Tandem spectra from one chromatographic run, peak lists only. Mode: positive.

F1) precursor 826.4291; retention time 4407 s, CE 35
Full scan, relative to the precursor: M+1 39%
# Peak m/z	intensity
363.4453	0.04
473.4860	0.03
483.5200	0.05
499.5006	0.02
500.5676	0.09
501.5511	0.17
502.7086	0.04
519.5186	0.03
566.5770	0.08
568.6400	0.08
584.4003	0.05
594.3146	0.04
612.5080	0.34
630.5320	0.14
648.4715	0.16
662.4963	0.02
686.3610	0.02
687.5378	0.09
705.7093	0.02
715.3228	0.07
733.5410	0.03
746.6517	0.14
751.5630	0.07
762.5332	0.03
772.4700	0.07
790.4713	0.52
808.5082	1.00
809.5754	0.02

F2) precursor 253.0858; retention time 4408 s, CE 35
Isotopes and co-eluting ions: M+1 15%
# Peak m/z	intensity
102.9825	0.02
129.0189	0.11
151.0069	1.00
151.9761	0.03
167.0919	0.04
179.0539	0.05
185.1335	0.03
197.1118	0.05
225.1238	0.08
238.1461	0.15
239.1005	0.02

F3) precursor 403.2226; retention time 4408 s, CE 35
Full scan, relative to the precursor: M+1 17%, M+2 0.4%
# Peak m/z	intensity
130.0666	0.04
165.0513	0.03
191.1373	0.05
193.1617	0.03
196.0441	0.02
209.1676	0.02
211.1031	0.46
231.0862	0.04
232.1670	0.05
233.1091	0.03
234.1585	0.15
274.1416	0.31
276.2370	0.04
282.2514	0.02
292.2878	0.02
340.3546	0.07
341.2623	0.02
342.2910	0.07
357.2243	0.11
358.3672	0.07
359.3802	0.03
367.3285	0.07
368.3400	0.25
375.3674	0.30
385.3318	0.22
386.3062	1.00

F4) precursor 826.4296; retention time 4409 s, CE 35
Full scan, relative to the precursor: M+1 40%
# Peak m/z	intensity
345.0456	0.03
363.3369	0.03
414.3260	0.02
473.4362	0.04
474.4200	0.03
482.6985	0.02
483.4825	0.09
498.5458	0.03
499.5342	0.04
500.5899	0.09
501.4213	0.19
502.4454	0.03
566.6459	0.04
568.5599	0.07
584.3473	0.03
594.4777	0.04
612.4699	0.33
630.4286	0.14
643.7668	0.02
648.4916	0.13
670.3974	0.02
687.5165	0.03
715.2694	0.07
733.6531	0.04
746.6458	0.14
751.4072	0.03
762.1298	0.04
769.4769	0.02
772.5645	0.05
790.4852	0.54
808.4539	1.00

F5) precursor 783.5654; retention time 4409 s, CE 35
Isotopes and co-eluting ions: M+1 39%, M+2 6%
# Peak m/z	intensity
325.3060	0.26
399.3477	0.24
440.1107	0.18
503.4893	0.22
511.4998	0.22
521.5520	0.25
528.2469	0.29
586.1406	0.15
589.1542	0.38
604.2453	0.26
640.4796	0.18
651.4590	0.39
708.0054	0.46
709.3038	0.20
726.6523	0.22
736.5607	0.43
739.3521	0.25
747.6868	0.30
750.5106	0.22
751.3377	0.18
752.6351	0.24
758.9654	0.27
765.1008	1.00
766.7005	0.59
773.9708	0.18

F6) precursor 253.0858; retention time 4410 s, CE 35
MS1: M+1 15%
# Peak m/z	intensity
128.9950	0.10
151.0301	1.00
152.0576	0.02
179.0866	0.03
185.0845	0.03
197.1328	0.07
225.1897	0.11
238.1283	0.14
239.1955	0.02
253.0841	0.59

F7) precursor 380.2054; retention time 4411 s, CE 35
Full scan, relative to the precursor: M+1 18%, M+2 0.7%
# Peak m/z	intensity
119.8603	0.14
137.9163	1.00
243.1032	0.22
279.2702	0.03
310.2171	0.03
362.3820	0.05

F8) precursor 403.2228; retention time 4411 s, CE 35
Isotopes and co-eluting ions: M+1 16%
# Peak m/z	intensity
129.9913	0.03
165.0028	0.03
191.1233	0.02
192.8848	0.02
196.0989	0.02
210.9982	0.38
231.1938	0.04
232.1074	0.03
234.1554	0.10
257.2346	0.02
274.2851	0.24
276.2884	0.04
291.1697	0.02
340.2924	0.05
342.3322	0.04
343.4076	0.03
357.2784	0.11
358.3405	0.08
359.3195	0.04
361.2264	0.02
367.4225	0.07
368.2967	0.22
375.3731	0.29
385.2209	0.22
386.2359	1.00

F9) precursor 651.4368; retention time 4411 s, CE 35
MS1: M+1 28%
# Peak m/z	intensity
271.1747	0.35
425.3650	0.06
519.2064	0.29
565.2081	0.03
601.4637	0.22
619.2610	0.04
633.4039	1.00

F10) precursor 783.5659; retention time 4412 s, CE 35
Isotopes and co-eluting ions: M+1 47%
# Peak m/z	intensity
271.3026	0.15
381.0667	0.11
444.9288	0.10
474.5009	0.08
499.2029	0.16
503.6938	0.11
518.7505	0.14
525.9821	0.10
558.2460	0.20
597.2922	0.10
613.0615	0.12
635.7755	0.10
640.6122	0.18
651.5109	0.08
663.2330	0.12
692.9792	0.12
702.8941	0.13
705.7309	0.12
708.8793	0.15
711.4587	0.09
722.3936	0.17
729.6320	0.11
737.2961	0.11
745.3520	0.08
747.2292	0.12
759.2642	0.14
765.2868	1.00
766.5269	0.24
768.1454	0.09

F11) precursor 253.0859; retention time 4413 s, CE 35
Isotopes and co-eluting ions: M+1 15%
# Peak m/z	intensity
128.9842	0.09
151.0105	1.00
151.9684	0.02
167.0892	0.04
179.0454	0.04
185.1243	0.03
197.0786	0.05
225.1470	0.13
238.0448	0.15
238.9486	0.03
251.1295	0.02

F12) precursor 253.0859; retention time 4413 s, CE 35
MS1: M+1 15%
# Peak m/z	intensity
129.1227	0.10
151.0841	1.00
225.1753	0.10
238.1572	0.21

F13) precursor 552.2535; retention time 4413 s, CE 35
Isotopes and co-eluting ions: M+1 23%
# Peak m/z	intensity
180.9191	0.03
274.0840	0.02
329.3000	0.28
347.1704	0.11
372.4062	0.03
386.1586	0.04
405.2411	1.00
423.2238	0.09
477.3727	0.31
534.3900	0.06

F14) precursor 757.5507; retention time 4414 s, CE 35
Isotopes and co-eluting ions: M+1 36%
# Peak m/z	intensity
322.8843	0.25
350.1932	0.14
427.3164	0.20
469.4454	0.33
494.3068	0.11
497.5369	1.00
500.0640	0.33
502.5451	0.20
515.3780	0.15
516.3995	0.18
519.7385	0.25
523.3054	0.36
575.8034	0.14
579.6434	0.23
591.8409	0.52
596.4695	0.18
619.3378	0.19
627.1973	0.36
679.4814	0.20
682.4811	0.18
683.6451	0.22
696.5881	0.16
715.3882	0.14
717.5745	0.55
720.3937	0.20
721.4738	0.16
725.0613	0.63
735.4446	0.23
739.5301	0.40

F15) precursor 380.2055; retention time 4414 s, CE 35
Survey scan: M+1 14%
# Peak m/z	intensity
119.8965	0.11
137.9700	1.00
243.1854	0.19
310.2188	0.02
362.3270	0.05

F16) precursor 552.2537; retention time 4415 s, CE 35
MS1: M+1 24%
# Peak m/z	intensity
180.9837	0.02
329.3181	0.19
347.1727	0.06
386.2617	0.03
405.2458	1.00
423.2286	0.11
477.3096	0.23
534.3221	0.07

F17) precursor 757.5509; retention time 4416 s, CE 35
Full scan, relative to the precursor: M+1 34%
# Peak m/z	intensity
286.2121	0.09
299.7497	0.11
407.3242	0.10
411.3058	0.14
413.1718	0.12
419.3861	0.13
438.9933	0.09
447.1876	0.11
465.4094	0.12
479.4033	0.11
497.2407	0.20
501.5835	0.20
516.1050	0.15
520.7048	0.16
541.5781	0.09
557.6904	0.08
602.2325	0.11
603.2029	0.12
609.2419	0.09
609.9648	0.08
628.5278	0.07
659.3580	0.13
676.4963	0.12
682.3741	0.07
683.9761	0.15
699.4399	0.08
711.1365	0.17
725.3625	0.21
730.3354	0.08
739.4207	1.00
740.6849	0.07

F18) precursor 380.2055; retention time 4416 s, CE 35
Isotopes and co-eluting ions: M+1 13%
# Peak m/z	intensity
119.9081	0.11
137.8997	1.00
243.1429	0.19
244.1158	0.03
310.2285	0.03
352.2705	0.02
362.2568	0.07
363.1475	0.02

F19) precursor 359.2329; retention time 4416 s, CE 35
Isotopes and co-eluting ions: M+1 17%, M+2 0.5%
# Peak m/z	intensity
188.0660	0.02
189.0607	0.03
193.0389	0.06
205.0112	0.16
261.2382	0.04
272.2872	0.13
276.1714	0.03
282.3202	0.03
300.1673	0.66
324.2560	0.08
341.4085	0.39
342.3604	1.00

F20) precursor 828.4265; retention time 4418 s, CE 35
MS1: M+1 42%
# Peak m/z	intensity
325.3354	0.03
345.2573	0.03
414.4738	0.06
462.3148	0.02
473.4580	0.03
483.5076	0.07
499.4766	0.06
500.5140	0.12
501.4526	0.27
502.5579	0.05
519.5020	0.04
566.6000	0.10
568.5095	0.18
584.5158	0.05
612.4362	0.43
630.4288	0.20
648.4640	0.16
654.5035	0.03
673.5773	0.02
688.7386	0.02
689.5796	0.10
699.4908	0.02
707.5239	0.04
717.4099	0.13
735.6168	0.06
746.7371	0.02
748.0178	0.03
748.6428	0.14
753.4903	0.08
771.5117	0.03
774.6015	0.12
791.7925	0.08
792.5101	0.66
810.0085	0.31
810.6448	1.00

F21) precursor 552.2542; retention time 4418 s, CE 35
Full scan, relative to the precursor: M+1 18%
# Peak m/z	intensity
329.2997	0.12
347.2737	0.04
372.3898	0.02
386.1720	0.02
405.2284	1.00
423.2236	0.11
477.2771	0.18
534.2896	0.05

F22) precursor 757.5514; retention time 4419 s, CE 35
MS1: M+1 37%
# Peak m/z	intensity
324.1926	0.12
385.3415	0.11
436.4363	0.17
516.3902	0.20
557.2590	0.11
573.5627	0.17
574.4092	0.15
594.6299	0.11
602.4523	0.22
603.4384	0.18
657.3189	0.14
664.0908	0.17
682.2504	0.14
702.0540	0.28
713.7034	0.14
717.5684	0.25
739.0491	0.44
739.7650	1.00

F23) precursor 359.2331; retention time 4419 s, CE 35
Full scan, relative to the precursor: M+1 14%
# Peak m/z	intensity
193.0932	0.07
205.0838	0.15
261.1860	0.03
272.2875	0.12
276.2168	0.03
282.2507	0.03
300.1796	0.62
324.3854	0.07
341.1890	0.29
342.2157	1.00

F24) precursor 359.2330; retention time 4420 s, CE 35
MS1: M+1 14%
# Peak m/z	intensity
172.0620	0.02
189.1083	0.03
193.0294	0.07
205.1260	0.18
261.2257	0.04
272.2256	0.13
276.2659	0.05
282.2788	0.03
300.2165	0.68
314.3246	0.03
324.2962	0.09
342.2407	1.00

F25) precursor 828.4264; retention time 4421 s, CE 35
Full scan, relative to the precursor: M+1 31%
# Peak m/z	intensity
304.2933	0.02
361.2602	0.02
363.3758	0.02
414.4981	0.05
473.4431	0.02
499.1465	0.05
500.4592	0.12
501.5079	0.25
502.5651	0.03
566.5020	0.05
568.5205	0.11
584.4883	0.04
612.5704	0.29
628.5320	0.02
630.4120	0.16
648.4205	0.16
671.4518	0.03
672.4966	0.02
689.5516	0.11
717.4541	0.06
735.4451	0.03
746.5720	0.03
748.6218	0.18
753.3868	0.07
764.5602	0.02
771.7537	0.02
774.5793	0.09
791.8156	0.13
792.5376	0.52
809.5645	0.10
810.4882	1.00

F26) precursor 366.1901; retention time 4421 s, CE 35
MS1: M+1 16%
# Peak m/z	intensity
123.9203	1.00
243.1788	0.37
277.2563	0.19
338.2990	0.03
348.3915	0.13

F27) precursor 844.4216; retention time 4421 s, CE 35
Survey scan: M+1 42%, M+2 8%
# Peak m/z	intensity
664.4330	0.03
674.2906	1.00
690.3274	0.34
825.7477	0.08
826.4450	0.71

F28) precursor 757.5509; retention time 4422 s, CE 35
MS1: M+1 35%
# Peak m/z	intensity
251.0990	0.27
324.9641	0.18
386.1631	0.18
389.2995	0.19
393.4734	0.18
405.1591	0.23
407.0362	0.16
425.6617	0.19
479.0956	0.22
479.8664	0.29
497.5732	0.37
501.3848	0.85
503.2802	0.13
516.1410	0.19
517.1775	0.49
526.8674	0.23
542.2591	0.23
557.5688	0.23
574.3116	0.19
587.3643	0.69
603.7595	0.19
618.6958	0.16
629.1434	0.19
639.9681	0.13
640.7057	0.18
651.3832	0.31
683.2915	0.28
684.2489	0.37
689.7390	0.16
697.7928	0.24
698.5262	0.23
716.5857	0.29
739.6789	1.00
740.7226	0.52
741.6181	0.16
743.0759	0.43

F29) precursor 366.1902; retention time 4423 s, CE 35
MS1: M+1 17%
# Peak m/z	intensity
123.9359	1.00
243.0989	0.34
277.1388	0.25
348.3377	0.11

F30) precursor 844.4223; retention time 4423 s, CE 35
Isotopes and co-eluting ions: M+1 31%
# Peak m/z	intensity
664.3858	0.02
673.3521	0.03
674.4301	1.00
689.8349	0.02
690.4800	0.34
825.7282	0.09
826.4453	0.68

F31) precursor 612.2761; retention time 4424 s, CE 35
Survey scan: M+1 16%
# Peak m/z	intensity
271.1493	0.02
451.3335	0.06
519.2715	0.03
537.3893	0.14
542.3677	0.06
582.4193	0.12
594.4135	1.00

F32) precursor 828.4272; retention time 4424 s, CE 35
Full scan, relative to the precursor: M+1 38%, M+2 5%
# Peak m/z	intensity
304.2636	0.03
340.1748	0.03
414.3818	0.07
473.5090	0.04
483.4804	0.07
488.4229	0.03
499.5628	0.03
500.4418	0.12
501.4410	0.23
502.5923	0.04
511.3323	0.03
519.5662	0.03
566.3007	0.06
568.4833	0.09
584.3735	0.04
612.5255	0.33
613.4700	0.03
630.5551	0.19
648.4561	0.15
671.6741	0.05
674.0001	0.04
689.4808	0.06
717.4996	0.07
725.5655	0.02
735.5384	0.03
746.4290	0.04
748.5128	0.10
751.4847	0.02
753.3446	0.09
764.7028	0.02
765.5624	0.03
774.3615	0.07
791.7139	0.19
792.6318	0.48
809.5987	0.20
810.5993	1.00

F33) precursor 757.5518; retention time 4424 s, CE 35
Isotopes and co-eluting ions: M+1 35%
# Peak m/z	intensity
356.2289	0.13
358.0532	0.11
358.9823	0.10
371.0289	0.14
418.7203	0.18
421.3108	0.23
426.0536	0.15
430.8057	0.12
437.1746	0.29
437.8597	0.13
461.3424	0.07
469.3014	0.07
480.5106	0.07
501.1740	0.33
502.4464	0.13
517.1119	0.12
518.4511	0.11
564.2528	0.15
583.4164	0.12
587.3518	1.00
594.5735	0.15
603.2446	0.11
634.8226	0.16
683.2040	0.13
688.4372	0.19
693.2343	0.23
696.3200	0.12
708.3980	0.14
712.1026	0.09
713.9554	0.10
722.4671	0.11
726.0633	0.15
738.5900	0.11
740.2462	0.83
741.4494	0.78
749.7068	0.29

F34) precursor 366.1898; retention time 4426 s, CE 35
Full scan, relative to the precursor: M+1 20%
# Peak m/z	intensity
123.8638	1.00
243.1753	0.33
277.1375	0.21
348.3978	0.10

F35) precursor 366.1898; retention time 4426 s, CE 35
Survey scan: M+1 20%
# Peak m/z	intensity
123.8493	1.00
125.0169	0.12
243.0911	0.20
244.2491	0.21
277.1111	0.12
278.2017	0.16
348.3786	0.05
349.3111	0.08

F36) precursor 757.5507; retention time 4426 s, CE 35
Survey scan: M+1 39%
# Peak m/z	intensity
281.3253	0.22
341.2682	0.22
352.3299	0.18
416.4453	0.15
421.1877	0.51
441.3503	0.22
485.2689	0.50
497.5781	0.67
501.5241	0.24
503.0464	0.24
516.3046	0.21
517.3644	0.71
519.3752	0.18
587.4212	0.83
593.3520	0.41
611.7439	0.31
622.0170	0.29
625.3867	0.18
628.6249	0.24
632.4963	0.22
653.7592	0.33
683.3422	0.31
699.4734	0.17
726.3814	0.18
730.5129	0.20
740.2881	1.00

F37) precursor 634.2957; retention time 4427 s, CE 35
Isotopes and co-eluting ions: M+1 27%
# Peak m/z	intensity
194.1153	0.02
206.2094	0.04
262.2101	0.03
295.2362	0.03
297.1043	0.49
309.1314	0.08
350.1899	0.04
351.1443	0.02
358.1878	0.22
377.1865	0.03
384.2361	0.50
386.3480	0.10
402.2591	0.13
419.3092	0.05
431.3481	0.03
439.2909	0.03
487.2745	1.00
505.1796	0.04
559.4753	0.10
616.5289	0.03

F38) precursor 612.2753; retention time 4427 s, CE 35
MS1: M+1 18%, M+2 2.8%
# Peak m/z	intensity
271.1882	0.03
433.3004	0.02
451.3240	0.07
537.4052	0.14
542.3884	0.07
582.4432	0.13
584.3156	0.03
594.3089	1.00

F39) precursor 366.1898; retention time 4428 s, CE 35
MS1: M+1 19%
# Peak m/z	intensity
123.8502	1.00
124.9303	0.10
243.1584	0.19
244.1586	0.16
277.1387	0.14
278.1915	0.10
348.3078	0.05
349.1801	0.08

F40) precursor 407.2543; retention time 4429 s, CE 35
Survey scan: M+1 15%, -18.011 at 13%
# Peak m/z	intensity
320.2429	1.00
331.2866	0.14
333.2316	0.02
343.2504	0.03
345.3625	0.14
347.4100	0.04
357.0586	0.03
363.2653	0.14
372.3078	0.03
375.3743	0.18
389.2862	0.90
390.2430	0.09

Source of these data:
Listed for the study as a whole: Petroselinum crispum, blank sample
Mass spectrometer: LTQ-FT (Thermo Fisher Scientific)
Sample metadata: treatment: cultivation shelf grown, 34S labeled; tissue: root; organism: Petroselinum crispum
Project: LC-MS analysis of parsley
